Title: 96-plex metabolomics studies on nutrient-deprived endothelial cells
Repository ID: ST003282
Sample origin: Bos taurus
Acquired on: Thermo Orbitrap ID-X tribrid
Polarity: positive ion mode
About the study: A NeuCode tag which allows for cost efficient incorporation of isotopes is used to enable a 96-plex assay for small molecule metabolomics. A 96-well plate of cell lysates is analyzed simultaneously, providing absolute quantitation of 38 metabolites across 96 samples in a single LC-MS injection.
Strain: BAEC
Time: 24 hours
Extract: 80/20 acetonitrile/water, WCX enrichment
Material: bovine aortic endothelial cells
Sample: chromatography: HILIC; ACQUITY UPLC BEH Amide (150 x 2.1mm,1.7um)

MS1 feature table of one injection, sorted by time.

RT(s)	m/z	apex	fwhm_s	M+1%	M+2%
111	311.147	1.2e5	3	-	-
116	308.315	1.2e5	3	15	-
125	314.218	1.4e5	14	15	2
148	318.301	1.8e5	6	17	-
156	313.322	2.7e5	5	20	3
158	314.342	3.4e5	8	22	10
163	285.251	1.1e5	4	-	-
164	318.300	1.5e5	4	19	-
164	286.257	1.1e5	7	17	-
165	288.290	9.6e5	9	18	1
165	286.311	2.7e5	8	18	-
167	309.246	3.2e5	5	-	-
169	310.249	1.1e5	5	-	-
171	290.269	2.1e5	8	-	-
178	314.342	2.6e5	9	-	-
183	254.248	1.2e5	13	-	-
185	249.217	2.4e5	8	17	1
188	293.335	1.3e5	9	-	-
189	286.311	1.2e5	9	-	-
192	284.332	1.9e5	5	-	-
196	256.177	2.1e5	8	-	-
197	292.322	6.0e5	6	-	-
197	292.342	4.0e5	6	31	-
197	291.328	3.6e5	9	-	-
197	289.312	2.8e5	5	-	-
197	292.331	2.3e5	6	-	-
197	290.324	2.2e5	8	-	-
197	290.327	2.0e5	8	-	-
197	293.349	1.7e5	8	-	-
197	291.332	1.5e5	9	33	-
197	290.319	1.1e5	9	-	-
199	291.327	3.5e5	9	9	92
199	289.313	2.8e5	6	22	16
199	288.309	2.6e5	8	6	23
199	290.322	1.1e5	8	-	-
200	316.321	3.4e5	8	21	-
200	309.134	2.0e5	9	-	-
200	292.322	4.1e5	5	-	-
200	292.332	1.4e5	8	-	-
200	288.306	1.1e5	14	-	-
201	254.248	1.7e5	17	-	-
202	314.342	1.3e5	8	-	-
202	289.180	6.5e5	8	-	-
202	285.345	5.9e5	5	-	-
202	290.183	4.5e5	8	20	-
202	252.208	4.0e5	6	-	-
202	249.234	2.4e5	9	12	4
202	249.217	1.1e5	6	11	10
202	255.224	1.1e5	5	-	-
203	315.289	9.1e5	6	17	-
203	319.314	3.3e5	6	-	-
203	282.329	7.3e5	8	24	-
203	284.341	3.8e5	8	-	-
203	293.335	1.7e5	8	-	-
204	258.279	9.6e5	8	13	-
204	254.221	7.1e5	6	-	-
205	318.241	3.5e5	5	-	-
205	316.229	3.5e5	5	-	-
205	314.326	1.8e5	8	-	-
205	282.299	6.2e5	8	14	-
205	284.336	1.1e5	8	-	-
206	314.214	1.3e5	6	-	-
206	313.323	1.2e5	8	-	-
208	316.230	6.6e5	6	-	-
208	315.226	5.1e5	8	-	-
208	316.232	4.0e5	6	-	-
208	314.217	3.1e5	9	28	-
208	313.214	3.1e5	6	9	28
208	314.210	2.4e5	8	26	-
208	316.235	1.4e5	8	-	-
208	313.211	1.4e5	11	-	-
208	314.223	1.3e5	9	26	-
208	316.321	1.2e5	9	18	-
209	313.343	2.1e5	5	15	-
209	289.293	1.2e5	8	-	-
209	291.334	1.2e5	9	-	-
211	312.340	2.2e5	9	-	-
211	291.328	1.1e5	8	-	-
213	313.343	2.7e5	8	-	-
213	292.343	1.5e5	8	28	-
213	289.313	1.2e5	8	-	-
213	292.296	1.2e5	9	-	-
214	317.332	6.8e5	9	32	17
214	318.339	3.2e5	9	-	-
214	317.335	2.2e5	9	-	-
214	316.336	1.8e5	8	34	-
214	312.346	1.5e5	19	-	-
214	292.323	4.0e5	9	33	-
215	259.220	2.8e5	9	-	-
216	311.297	1.6e5	6	-	-
216	258.214	1.9e5	14	-	-
216	252.208	1.2e5	5	24	-
216	258.268	1.2e5	13	-	-
216	251.299	1.2e5	14	23	-
217	308.199	1.5e5	6	-	-
217	311.291	1.4e5	6	-	-
217	288.290	8.5e5	14	18	2
217	282.329	3.2e5	6	-	-
217	282.335	2.1e5	16	-	-
217	289.180	1.9e5	9	-	-
